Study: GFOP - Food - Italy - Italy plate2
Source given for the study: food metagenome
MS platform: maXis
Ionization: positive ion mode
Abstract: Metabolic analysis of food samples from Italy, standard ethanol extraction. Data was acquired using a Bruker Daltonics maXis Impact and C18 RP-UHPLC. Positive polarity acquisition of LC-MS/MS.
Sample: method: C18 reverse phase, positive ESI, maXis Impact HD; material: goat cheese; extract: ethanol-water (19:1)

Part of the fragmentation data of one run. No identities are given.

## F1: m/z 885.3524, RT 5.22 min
```
101.0695 <3410>
120.0792 <9931>
136.0740 <7909>
169.1320 <5776>
181.0950 <3840>
183.1473 <5288>
197.1255 <3340>
211.1420 <3554>
226.1154 <5473>
226.1521 <3515>
231.1677 <5810>
269.1035 <5034>
280.1614 <4113>
292.1268 <3476>
298.1727 <8583>
323.1679 <8315>
360.1631 <5976>
391.1670 <5273>
397.1598 <9999>
408.6895 <4074>
719.3194 <9481>
720.3219 <3747>
```

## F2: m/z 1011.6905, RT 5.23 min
```
120.0795 <5307>
136.0744 <6000>
169.1314 <5009>
183.1471 <4338>
231.1673 <7050>
269.1032 <5419>
280.1629 <3925>
298.1727 <7997>
323.1665 <6816>
397.1594 <6738>
408.6901 <4963>
508.7462 <5795>
648.3242 <4543>
657.3301 <6274>
657.8313 <4726>
719.3201 <9999>
720.3210 <3942>
722.8479 <5527>
723.3514 <4480>
730.9414 <3845>
731.4440 <3894>
796.3816 <5214>
```

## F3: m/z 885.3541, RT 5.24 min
```
86.0962 <3215>
120.0798 <9999>
136.0744 <8642>
169.1315 <5429>
181.0947 <3969>
183.1477 <4714>
197.1264 <4397>
211.1410 <4790>
226.1147 <5327>
231.1677 <6840>
269.1039 <5205>
280.1625 <4597>
298.1722 <7992>
323.1674 <8398>
360.1636 <5703>
391.1681 <6201>
397.1602 <8158>
408.6894 <5688>
508.7485 <3315>
657.3264 <3200>
719.3190 <9389>
720.3208 <3388>
```

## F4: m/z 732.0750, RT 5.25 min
```
70.0658 <1145>
86.0960 <705>
136.0737 <1498>
183.1490 <726>
185.1625 <1510>
213.1569 <1318>
226.1150 <2401>
229.1524 <9999>
230.1558 <1572>
281.1235 <1041>
299.1313 <1005>
312.1638 <688>
340.1571 <3972>
341.1618 <771>
376.2202 <690>
403.1937 <655>
425.2475 <630>
453.2429 <1333>
566.3209 <1560>
567.3263 <816>
585.3379 <604>
613.3177 <765>
```

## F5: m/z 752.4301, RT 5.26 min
```
86.0960 <5458>
120.0787 <2342>
136.0742 <4353>
169.1325 <1634>
183.1462 <1705>
197.1240 <1805>
211.1425 <2018>
230.1140 <1268>
231.1676 <5683>
233.1633 <7695>
258.1064 <1782>
261.1562 <9999>
262.1620 <2348>
292.1252 <2624>
374.2406 <4594>
375.2404 <1210>
405.2108 <1368>
421.1667 <1822>
441.3016 <1339>
534.2488 <1297>
537.3011 <1622>
711.3829 <1811>
```

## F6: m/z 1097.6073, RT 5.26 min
```
213.1580 <594>
226.1154 <814>
229.1523 <9999>
230.1553 <1454>
312.1650 <626>
340.1570 <2546>
341.1610 <540>
342.2357 <1828>
376.2173 <518>
453.2401 <1588>
454.2390 <484>
566.3219 <1376>
613.3237 <805>
721.3841 <511>
794.4652 <560>
864.4436 <554>
926.4929 <1383>
926.9934 <1369>
927.4971 <889>
983.5320 <485>
988.5344 <1155>
989.5396 <550>
```

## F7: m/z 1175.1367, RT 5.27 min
```
120.0798 <5336>
197.1263 <5014>
211.1410 <4772>
231.1135 <5678>
231.1678 <7314>
298.1741 <4853>
323.1666 <5444>
397.1596 <6415>
441.3016 <6244>
648.3218 <6796>
657.3304 <6054>
657.8306 <5136>
719.3184 <6821>
722.8486 <6401>
723.3498 <4941>
730.9422 <9999>
731.4452 <7465>
796.3806 <6655>
796.8826 <5507>
1094.6577 <5419>
1151.6788 <8549>
1152.6742 <7240>
```

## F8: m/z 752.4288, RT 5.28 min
```
70.0667 <1538>
86.0960 <5414>
120.0794 <3632>
136.0739 <2932>
169.1304 <1399>
183.1467 <1420>
197.1241 <1450>
211.1421 <2124>
231.1684 <6454>
232.1712 <1579>
233.1625 <7641>
249.1595 <1533>
258.1061 <1600>
261.1572 <9999>
262.1586 <1754>
292.1215 <2124>
374.2386 <4646>
375.2407 <1389>
405.2106 <2392>
421.1676 <1610>
537.3029 <1147>
711.3777 <1507>
```

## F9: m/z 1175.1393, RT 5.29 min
```
120.0794 <6332>
169.1319 <4514>
197.1260 <4768>
203.1190 <5336>
231.1135 <6703>
231.1683 <7680>
298.1721 <4577>
323.1671 <6020>
397.1598 <6572>
441.3014 <8490>
508.7467 <4443>
657.3306 <5795>
719.3184 <7304>
722.8489 <6376>
723.3491 <5190>
730.9454 <9389>
731.4448 <8300>
796.3834 <6869>
796.8834 <5693>
1094.6584 <5063>
1151.6783 <9999>
1152.6772 <6772>
```

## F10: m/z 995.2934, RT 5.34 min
```
183.1478 <1539>
197.1272 <2104>
226.1159 <2210>
244.1621 <4502>
296.1932 <2322>
340.1583 <3171>
395.2592 <1424>
453.2382 <2007>
541.2906 <3330>
583.3160 <2236>
613.3257 <6235>
614.3243 <1734>
682.3437 <1871>
682.8429 <1450>
726.8904 <9999>
727.3913 <7021>
727.8901 <4660>
728.3945 <1420>
738.8890 <2837>
739.3867 <2712>
870.4672 <1726>
935.5478 <2785>
```

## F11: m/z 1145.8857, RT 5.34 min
```
213.1560 <4455>
226.1170 <4489>
296.1931 <5268>
340.1575 <9179>
395.2597 <4414>
453.2386 <5024>
471.3221 <6645>
541.2899 <9999>
566.3221 <4990>
613.3273 <4755>
840.4675 <9833>
840.9675 <8539>
841.4666 <4360>
872.8287 <3374>
926.4872 <6454>
926.9918 <6879>
935.5409 <4428>
988.5358 <4914>
989.5408 <3977>
1037.5927 <3374>
1038.1003 <5214>
1038.5988 <3977>
```

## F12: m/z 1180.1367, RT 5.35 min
```
120.0798 <6410>
231.1689 <8490>
269.1029 <4492>
298.1732 <5678>
323.1658 <5781>
397.1601 <6840>
441.3018 <7338>
648.3218 <5585>
657.3274 <7226>
657.8279 <5322>
719.3214 <8398>
722.8492 <7343>
723.3483 <5327>
730.9413 <9999>
731.4415 <6264>
796.3823 <7148>
796.8796 <6742>
797.3831 <3974>
1016.4821 <4794>
1094.6544 <4545>
1151.6775 <7240>
1152.6837 <5458>
```

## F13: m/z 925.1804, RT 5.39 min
```
120.0786 <3918>
129.1004 <1943>
136.0739 <2423>
183.1469 <2685>
197.1283 <1693>
211.1424 <2546>
217.1312 <1291>
226.1156 <2196>
226.1523 <1670>
227.1004 <3718>
280.1644 <1504>
298.1713 <2788>
323.1662 <1643>
340.1694 <1684>
453.2402 <1348>
455.2621 <1643>
489.2307 <2546>
491.2428 <1366>
566.3249 <1776>
583.3151 <3669>
921.9988 <9999>
923.0034 <3091>
```

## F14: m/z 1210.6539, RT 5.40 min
```
169.1313 <1448>
197.1277 <1250>
211.1402 <1356>
244.1629 <1753>
245.1097 <1245>
296.1942 <2440>
298.1703 <1509>
340.1583 <1531>
395.2568 <1291>
453.2433 <1462>
541.2892 <2241>
566.3227 <1701>
583.3136 <1181>
599.3112 <1236>
613.3251 <1651>
698.3732 <3486>
726.8878 <9999>
727.3886 <5966>
727.8912 <3159>
861.4349 <2422>
862.4401 <1181>
935.5373 <1522>
```

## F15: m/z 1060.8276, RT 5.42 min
```
197.1254 <1798>
226.1163 <2041>
244.1635 <3864>
296.1935 <2282>
340.1575 <4116>
395.2589 <1463>
453.2387 <1783>
523.2836 <1435>
541.2906 <2856>
566.3229 <1621>
583.3154 <1586>
613.3270 <2300>
726.8900 <9999>
727.3911 <8686>
727.8936 <4675>
728.3964 <1711>
836.4702 <1705>
869.9514 <1891>
870.4542 <2477>
871.4606 <1211>
875.4548 <2309>
935.5471 <3259>
```

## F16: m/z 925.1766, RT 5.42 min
```
86.0963 <2113>
120.0804 <2549>
136.0737 <2949>
169.1320 <2832>
181.0961 <1457>
183.1483 <3115>
197.1243 <1971>
203.1168 <1472>
211.1400 <2470>
217.1310 <1595>
226.1170 <2309>
226.1512 <2529>
227.1024 <1795>
245.1232 <1477>
280.1611 <1492>
298.1733 <3056>
323.1696 <3012>
453.2384 <1286>
489.2324 <1795>
491.2445 <1516>
921.9966 <9999>
923.0034 <2451>
```

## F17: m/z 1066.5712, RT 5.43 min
```
120.0782 <1921>
169.1316 <1761>
183.1462 <1885>
197.1266 <3886>
211.1414 <1550>
226.1153 <1841>
226.1531 <1870>
235.1393 <2059>
244.1629 <5341>
245.1269 <1594>
263.1380 <2219>
296.1942 <2810>
298.1729 <1870>
340.1538 <1747>
453.2342 <1965>
583.3161 <1907>
726.8904 <9999>
727.3898 <8178>
727.8902 <4272>
728.3885 <2219>
870.4539 <1594>
935.5438 <1557>
```

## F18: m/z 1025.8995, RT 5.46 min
```
120.0791 <9853>
136.0736 <6098>
169.1321 <4506>
181.0945 <5468>
183.1479 <8832>
185.0898 <5136>
197.1253 <5331>
199.1042 <4011>
211.1418 <6498>
217.1304 <8817>
226.1144 <3293>
226.1509 <6552>
231.1677 <4062>
233.0929 <9066>
245.1255 <7953>
261.0861 <4895>
280.1628 <6718>
292.1250 <2966>
298.1724 <9999>
323.1669 <6186>
441.3026 <3191>
479.7493 <3740>
```

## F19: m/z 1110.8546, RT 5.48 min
```
136.0735 <1846>
169.1306 <3386>
197.1258 <3061>
201.1214 <2347>
226.1145 <2447>
230.1137 <2453>
244.1620 <3327>
296.1939 <4802>
298.1714 <2043>
300.1894 <4338>
340.1614 <2600>
395.2642 <2374>
453.2399 <2763>
463.2475 <1885>
541.2943 <2810>
566.3214 <2242>
613.3303 <1838>
726.8901 <9999>
727.3884 <9286>
727.8908 <3518>
737.4124 <2016>
1075.5632 <2010>
```

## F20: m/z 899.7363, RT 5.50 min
```
86.0955 <3073>
197.1261 <2839>
199.1058 <3215>
226.1147 <3547>
227.1002 <9491>
263.1410 <3181>
296.1927 <2929>
340.1595 <6933>
342.1763 <3379>
455.2585 <3720>
489.2303 <9999>
541.2913 <4201>
583.3166 <9193>
584.3203 <4057>
585.3299 <3276>
613.3257 <8935>
614.3271 <3181>
682.3446 <3161>
738.8850 <4943>
739.3890 <4448>
809.4090 <3296>
836.4741 <2751>
```

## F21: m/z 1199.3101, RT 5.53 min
```
197.1262 <1313>
199.1055 <1505>
227.1000 <5136>
263.1408 <1846>
296.1944 <1545>
298.1722 <1467>
312.1891 <1525>
340.1817 <3015>
395.2623 <1608>
455.2611 <1587>
489.2327 <9999>
490.2346 <2754>
541.2922 <3235>
583.3181 <7358>
584.3225 <3225>
585.3238 <1638>
613.3257 <3679>
738.8870 <1954>
739.3885 <1332>
1024.5293 <1963>
1071.5363 <3506>
1072.5461 <2341>
```

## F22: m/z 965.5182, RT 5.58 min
```
86.0959 <4150>
136.0751 <3564>
183.1476 <3149>
197.1265 <3728>
199.1092 <3198>
217.1302 <2966>
226.1159 <3945>
227.1008 <7426>
263.1392 <5986>
296.1927 <3259>
312.1884 <2912>
340.1576 <6645>
453.2379 <3549>
455.2577 <3864>
489.2295 <8876>
541.2902 <4108>
566.3269 <3674>
583.3160 <9999>
584.3191 <4177>
613.3257 <5366>
875.4573 <3632>
935.5475 <3523>
```

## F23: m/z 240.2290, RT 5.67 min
```
81.0699 <77>
83.0848 <98>
85.1002 <263>
95.0846 <385>
96.0880 <53>
99.1128 <66>
109.1003 <393>
110.1029 <59>
123.1158 <112>
165.1631 <96>
183.1722 <1044>
184.1730 <92>
240.2286 <9999>
```

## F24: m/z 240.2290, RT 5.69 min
```
71.0868 <92>
81.0712 <76>
83.0857 <86>
85.1001 <232>
95.0848 <560>
97.0992 <123>
109.0993 <506>
123.1148 <187>
165.1629 <126>
183.1723 <1181>
184.1748 <112>
240.2290 <9999>
```

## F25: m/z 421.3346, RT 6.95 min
```
126.0508 <3137>
296.2906 <8993>
297.2950 <1481>
318.2724 <5746>
319.2760 <878>
363.3303 <9999>
364.3342 <2413>
365.3339 <400>
411.3217 <313>
421.3335 <6640>
```

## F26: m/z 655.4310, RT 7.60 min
```
324.3223 <2863>
325.3209 <589>
339.2112 <9999>
340.2122 <2140>
446.3546 <931>
446.8592 <441>
465.3323 <1600>
466.3297 <748>
568.3907 <674>
```

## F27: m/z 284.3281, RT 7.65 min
```
69.0698 <242>
79.0545 <448>
81.0703 <499>
83.0851 <402>
93.0697 <721>
95.0847 <713>
97.0636 <206>
97.1008 <615>
107.0841 <561>
109.1013 <745>
111.0777 <356>
121.0990 <1244>
123.1160 <213>
125.0952 <475>
135.1155 <1434>
136.1161 <204>
139.1110 <545>
149.1300 <820>
153.1254 <253>
177.1609 <460>
191.1802 <238>
284.3278 <9999>
```

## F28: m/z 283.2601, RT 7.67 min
```
69.0701 <3691>
79.0545 <2121>
81.0698 <2951>
83.0493 <1326>
83.0858 <4238>
93.0692 <6186>
95.0851 <7133>
97.0640 <4043>
97.1009 <3337>
107.0851 <7216>
109.0997 <3762>
111.0799 <3027>
121.1007 <9999>
125.0947 <2021>
135.1154 <9984>
139.1101 <3227>
149.1310 <6259>
153.1267 <2276>
163.1460 <3523>
167.1424 <2156>
177.1613 <1380>
191.1788 <1605>
```

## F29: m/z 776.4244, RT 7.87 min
```
105.0686 <3029>
124.0798 <497>
133.0815 <897>
166.0887 <612>
177.1061 <531>
184.0695 <543>
222.1430 <434>
329.1840 <657>
776.4219 <9999>
```

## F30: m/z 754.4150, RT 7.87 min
```
105.0702 <1715>
133.0827 <432>
177.1073 <384>
184.0704 <768>
210.1165 <294>
754.4093 <9999>
```

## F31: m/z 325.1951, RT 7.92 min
```
146.9981 <58>
149.0454 <61>
186.2109 <51>
269.1326 <1049>
270.1356 <88>
325.1948 <9999>
```

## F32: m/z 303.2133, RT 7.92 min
```
71.0138 <2134>
89.0230 <9999>
90.0255 <463>
99.0062 <677>
145.0850 <1788>
```

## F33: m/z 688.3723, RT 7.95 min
```
105.0700 <2119>
184.0716 <1310>
251.1417 <274>
325.1959 <289>
685.3636 <313>
688.3698 <9999>
```

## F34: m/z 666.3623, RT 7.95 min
```
89.0589 <325>
105.0693 <2629>
106.0730 <242>
133.0835 <274>
225.1248 <404>
271.1484 <369>
663.4616 <296>
663.8512 <360>
666.3580 <9999>
```

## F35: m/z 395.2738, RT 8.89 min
```
116.9722 <871>
117.0907 <854>
118.9791 <670>
126.9757 <491>
131.0002 <770>
134.9908 <626>
148.9620 <1050>
153.0183 <547>
157.0131 <709>
173.0093 <904>
173.1167 <1039>
174.9871 <2595>
176.9849 <960>
177.0064 <927>
183.1743 <620>
184.9836 <503>
189.0031 <1055>
257.2085 <1681>
258.2133 <503>
331.1766 <832>
347.1916 <603>
395.2746 <9999>
```

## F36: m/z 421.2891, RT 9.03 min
```
227.1588 <1213>
229.1812 <882>
355.1929 <532>
421.2899 <9999>
```

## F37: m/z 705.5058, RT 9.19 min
```
184.0720 <9267>
185.0754 <952>
703.5645 <295>
705.5054 <9999>
```

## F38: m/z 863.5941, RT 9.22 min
```
439.3119 <482>
447.3104 <467>
863.5968 <9999>
```

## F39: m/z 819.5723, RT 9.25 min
```
184.0723 <4250>
185.0746 <722>
186.0782 <166>
631.5620 <509>
632.5593 <323>
633.5732 <830>
634.5788 <336>
815.6329 <133>
816.6208 <185>
819.5728 <9999>
```

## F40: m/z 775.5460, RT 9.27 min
```
184.0724 <788>
185.0774 <79>
447.2993 <193>
633.5772 <348>
634.5808 <215>
775.5469 <9999>
```

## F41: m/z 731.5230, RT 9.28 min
```
184.0706 <518>
731.5207 <9999>
```

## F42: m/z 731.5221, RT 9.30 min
```
184.0712 <1153>
731.5204 <9999>
```

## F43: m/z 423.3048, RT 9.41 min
```
155.1474 <760>
229.1785 <1959>
247.1231 <963>
282.2795 <1245>
423.3051 <9999>
```

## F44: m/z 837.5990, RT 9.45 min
```
243.1573 <303>
299.2209 <469>
327.2520 <425>
349.2336 <307>
423.3049 <2563>
424.3099 <698>
437.2838 <9999>
438.2871 <2529>
439.2875 <431>
```

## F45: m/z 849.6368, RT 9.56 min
```
184.0694 <413>
423.3054 <3969>
424.3040 <995>
449.3207 <9999>
450.3238 <2485>
451.3085 <467>
661.5983 <525>
```

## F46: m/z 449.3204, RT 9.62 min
```
145.0849 <903>
187.0341 <2201>
339.2850 <1167>
361.2715 <331>
447.2807 <347>
449.3202 <9999>
```

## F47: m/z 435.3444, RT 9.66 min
```
135.1174 <494>
252.2678 <1149>
264.2667 <9999>
265.2685 <1501>
282.2795 <1483>
```

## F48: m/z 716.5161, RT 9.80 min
```
123.1146 <652>
184.0685 <1105>
239.2343 <682>
282.2757 <479>
306.2776 <953>
575.4998 <9999>
576.5018 <3357>
577.5081 <2517>
578.5118 <520>
603.5288 <749>
604.5350 <799>
713.5133 <596>
```

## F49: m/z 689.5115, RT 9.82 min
```
184.0690 <720>
545.4493 <176>
689.5134 <9999>
```

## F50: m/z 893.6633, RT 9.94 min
```
451.3379 <3059>
452.3385 <561>
465.3155 <9999>
466.3188 <2912>
467.3194 <395>
599.5026 <1008>
```

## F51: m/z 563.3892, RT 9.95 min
```
243.1598 <529>
265.1758 <910>
271.1902 <562>
281.2917 <463>
282.2773 <1194>
283.2859 <251>
293.2077 <1083>
299.3040 <895>
309.3285 <384>
310.3084 <2195>
321.2393 <1726>
322.2416 <456>
327.3346 <481>
447.3046 <1709>
448.3051 <339>
453.3538 <402>
475.3377 <1412>
476.3387 <502>
477.3535 <320>
488.9120 <348>
561.3794 <453>
563.3869 <9999>
```

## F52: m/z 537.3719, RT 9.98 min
```
95.0863 <501>
127.1120 <707>
155.0663 <1394>
155.1437 <1935>
183.1729 <761>
243.1572 <761>
271.1887 <1413>
281.2932 <589>
282.2779 <3755>
283.2826 <692>
299.2202 <437>
299.3022 <511>
365.2276 <1178>
383.3121 <3667>
384.3218 <928>
405.2942 <2145>
453.3665 <388>
535.3611 <781>
537.3721 <9999>
```

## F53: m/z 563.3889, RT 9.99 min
```
81.0692 <438>
229.1773 <409>
271.1893 <807>
281.2934 <423>
282.2788 <3159>
293.2082 <2807>
299.3004 <774>
309.3198 <380>
310.3116 <2467>
311.3095 <598>
327.3302 <788>
419.2709 <822>
453.3496 <409>
475.3412 <1538>
476.3404 <764>
560.5236 <423>
563.3892 <9999>
```

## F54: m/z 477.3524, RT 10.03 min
```
173.1180 <1099>
339.2852 <750>
477.3523 <9999>
```

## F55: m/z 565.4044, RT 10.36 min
```
127.1116 <712>
155.1431 <835>
183.0994 <1006>
183.1733 <460>
243.1565 <856>
271.1902 <1423>
281.2924 <679>
282.2777 <4108>
283.2828 <867>
299.2153 <663>
299.3051 <1108>
310.3073 <4140>
311.3149 <1349>
327.3390 <888>
355.2839 <551>
365.2393 <460>
383.3145 <3286>
384.3169 <727>
393.2652 <818>
405.2969 <1305>
563.3707 <722>
565.4047 <9999>
```

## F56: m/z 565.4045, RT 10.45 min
```
127.1129 <541>
153.0520 <451>
155.0673 <1001>
271.1847 <408>
281.2928 <550>
282.2785 <3930>
283.2816 <930>
285.2424 <636>
299.3022 <973>
309.1596 <679>
309.3246 <427>
310.3134 <2595>
311.3120 <1072>
327.3386 <1462>
337.1926 <550>
383.3134 <669>
411.3432 <2744>
412.3456 <906>
433.3282 <2278>
434.3367 <408>
563.3911 <1533>
565.4044 <9999>
```

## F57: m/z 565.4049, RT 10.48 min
```
80.9483 <1082>
109.1008 <1052>
155.0665 <1474>
215.1267 <1874>
281.2925 <1016>
282.2784 <3730>
285.2425 <768>
299.3016 <586>
309.1684 <925>
309.3259 <919>
310.3098 <3530>
311.3137 <907>
327.3327 <1058>
383.3112 <629>
411.3470 <3076>
412.3483 <1016>
433.3253 <1929>
449.3174 <671>
505.3827 <1445>
506.3923 <749>
563.3832 <1173>
565.4046 <9999>
```

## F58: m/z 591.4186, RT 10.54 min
```
135.1167 <609>
209.1111 <491>
265.1730 <627>
309.1684 <864>
310.3189 <473>
311.2542 <456>
327.2490 <497>
339.2846 <479>
381.2945 <515>
437.3616 <1568>
438.3654 <852>
503.3661 <568>
531.3989 <1083>
589.4141 <900>
591.4192 <9999>
```

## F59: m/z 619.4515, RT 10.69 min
```
289.9417 <512>
299.2212 <1846>
321.2381 <1810>
323.2532 <529>
327.2516 <643>
331.9519 <1086>
351.9603 <788>
393.9680 <1689>
413.9723 <934>
415.9703 <1117>
449.3217 <678>
455.9863 <1626>
457.9820 <676>
475.9919 <1990>
477.9875 <3798>
503.3696 <603>
531.3967 <517>
533.4124 <680>
540.0030 <9999>
541.0021 <752>
558.0123 <3122>
619.4508 <8515>
```

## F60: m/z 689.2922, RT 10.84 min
```
195.0863 <503>
243.1575 <1191>
265.1420 <506>
405.2923 <342>
411.3505 <775>
412.3476 <541>
433.3265 <716>
521.3038 <447>
521.3797 <9999>
522.3820 <3759>
523.3839 <737>
547.4716 <545>
548.4732 <363>
577.5074 <366>
```

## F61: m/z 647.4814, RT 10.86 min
```
126.0662 <483>
319.2241 <1180>
321.2402 <788>
327.2547 <1088>
531.4068 <874>
557.4178 <740>
558.4221 <532>
645.4677 <8525>
647.4832 <9999>
```

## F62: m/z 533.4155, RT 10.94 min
```
262.2533 <3235>
264.2670 <1465>
280.2589 <603>
282.2763 <3596>
299.3095 <685>
336.8012 <744>
381.7973 <533>
397.3241 <445>
531.3857 <873>
531.4825 <809>
533.4151 <9999>
```

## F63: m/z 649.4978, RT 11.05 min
```
95.0852 <291>
293.2103 <474>
295.2245 <343>
321.2365 <1225>
323.2516 <494>
327.2497 <873>
340.2913 <281>
349.2343 <288>
355.2835 <834>
475.3398 <706>
476.3407 <467>
477.3494 <882>
483.4073 <281>
503.3685 <543>
505.3858 <863>
531.4009 <870>
532.4003 <435>
533.4106 <461>
646.4679 <621>
647.3698 <598>
647.4839 <8041>
649.4988 <9999>
```
